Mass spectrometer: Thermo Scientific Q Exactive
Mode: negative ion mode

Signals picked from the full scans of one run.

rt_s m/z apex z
77 313.946 9.7e4 -
77 166.984 5.9e4 -
77 180.924 5.6e4 -
77 161.036 5.3e4 -
77 202.029 2.5e5 -
77 147.946 1.6e5 -
77 220.996 1.2e5 -
77 114.936 9.7e4 -
77 156.005 5.8e4 -
77 116.935 5.4e4 -
77 103.957 5.1e4 -
77 218.067 5.1e4 -
77 88.997 4.7e4 -
77 120.987 3.8e4 -
77 125.024 3.7e4 -
77 83.001 3.6e4 -
77 154.947 2.9e4 -
78 159.015 8.6e4 -
78 112.015 8.5e4 -
78 149.945 7.1e4 -
78 188.073 6.2e4 -
78 396.949 4.8e4 -
78 180.041 4.3e4 -
78 112.023 3.7e4 -
78 185.093 3.5e4 -
78 180.038 3.5e4 -
78 421.002 3.3e4 -
78 141.921 3.2e4 -
79 162.020 7.7e4 -
79 186.113 7.6e4 -
79 158.989 6.6e4 -
79 100.926 5.6e4 -
79 176.983 4.8e4 -
79 166.062 3.8e4 -
79 262.955 3.0e4 -
79 187.905 1.1e5 -
79 235.953 7.9e4 -
79 359.015 7.3e4 -
79 139.015 7.2e4 -
79 311.946 6.7e4 -
79 374.992 4.5e4 -
79 165.067 4.2e4 -
79 238.969 3.7e4 -
79 204.026 3.4e4 -
79 326.110 3.4e4 -
79 167.046 3.3e4 -
80 140.963 2.7e5 -
80 106.986 9.1e4 -
80 145.062 4.4e4 -
80 74.988 4.2e4 -
80 157.062 3.7e4 -
80 300.009 3.2e4 -
80 180.958 3.0e4 -
80 187.051 2.9e4 -
80 148.063 1.2e5 -
80 235.973 1.1e5 -
80 105.019 7.1e4 -
80 138.031 5.2e4 -
80 241.018 4.3e4 -
80 447.035 4.2e4 -
80 157.976 3.8e4 -
80 138.988 3.6e4 -
80 196.994 3.2e4 -
80 181.947 3.1e4 -
81 113.025 2.0e5 -
81 232.975 9.6e4 -
81 176.058 4.0e4 -
82 107.994 7.6e4 -
82 88.999 6.9e4 -
82 144.916 6.0e4 -
82 119.025 5.8e4 -
82 158.910 4.4e4 -
82 138.056 4.3e4 -
82 128.010 3.4e4 -
82 222.915 5.0e4 -
83 176.982 4.2e4 -
83 129.031 3.9e4 -
83 163.080 3.6e4 -
83 144.975 3.1e4 -
83 119.076 2.3e5 -
84 168.066 3.9e4 -
84 115.991 3.5e4 -
84 109.030 3.3e4 -
84 188.905 2.9e4 -
85 152.046 5.7e4 -
85 160.954 2.7e4 -
85 118.993 2.2e5 -
85 105.954 7.0e4 -
85 259.970 5.2e4 -
86 286.003 6.2e4 -
86 123.020 5.9e4 -
86 111.031 3.8e4 -
87 156.943 3.5e4 -
87 187.051 3.0e4 -
87 341.973 2.7e4 -
87 141.071 2.0e5 -
87 172.098 8.6e4 -
87 107.036 7.2e4 -
87 316.979 5.8e4 -
88 119.077 2.3e5 -
